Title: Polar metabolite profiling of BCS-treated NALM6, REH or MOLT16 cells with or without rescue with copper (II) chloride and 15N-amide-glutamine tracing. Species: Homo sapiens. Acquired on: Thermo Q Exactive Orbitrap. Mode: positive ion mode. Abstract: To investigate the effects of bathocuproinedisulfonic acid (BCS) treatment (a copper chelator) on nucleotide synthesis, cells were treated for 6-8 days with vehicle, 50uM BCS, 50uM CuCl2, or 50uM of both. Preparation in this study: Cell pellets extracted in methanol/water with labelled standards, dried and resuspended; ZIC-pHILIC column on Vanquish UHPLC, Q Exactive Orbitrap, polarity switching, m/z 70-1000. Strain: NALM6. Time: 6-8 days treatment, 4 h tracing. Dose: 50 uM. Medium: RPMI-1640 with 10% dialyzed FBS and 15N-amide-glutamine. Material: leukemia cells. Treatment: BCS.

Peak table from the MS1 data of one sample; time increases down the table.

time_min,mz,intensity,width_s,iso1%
1.84,342.189,1.8e5,10,-
1.84,676.541,1.8e5,32,-
1.84,321.314,1.8e5,6,-
1.84,664.525,1.7e5,19,-
1.84,378.967,1.5e5,13,-
1.84,453.368,1.5e5,16,-
1.84,81.729,1.5e5,29,-
1.84,80.502,1.2e5,20,-
1.84,425.009,1.2e5,9,-
1.84,88.065,1.2e5,12,-
1.84,401.205,1.2e5,18,-
1.84,85.170,1.1e5,16,-
1.84,444.331,1.0e5,13,-
1.86,720.548,6.2e5,26,46
1.86,352.158,5.8e5,10,-
1.86,475.087,3.9e5,22,-
1.86,329.003,3.8e5,23,-
1.86,78.174,3.7e5,9,-
1.86,401.339,3.0e5,15,-
1.86,690.535,2.8e5,16,-
1.86,312.325,2.8e5,22,-
1.86,821.620,2.8e5,25,-
1.86,392.253,2.5e5,22,-
1.86,255.122,2.4e5,20,-
1.86,650.436,2.2e5,15,-
1.86,184.069,2.0e5,28,-
1.86,731.602,1.9e5,23,-
1.86,678.465,1.8e5,13,-
1.86,275.112,1.8e5,15,-
1.86,816.639,1.6e5,9,-
1.86,729.587,1.6e5,26,-
1.86,738.504,1.5e5,16,-
1.86,78.286,1.4e5,35,-
1.86,502.244,1.4e5,19,-
1.86,866.033,1.2e5,10,-
1.86,251.200,1.2e5,22,-
1.89,118.065,5.8e5,32,-
1.89,470.067,5.2e5,22,-
1.89,137.082,4.4e5,6,-
1.89,721.587,3.3e5,29,-
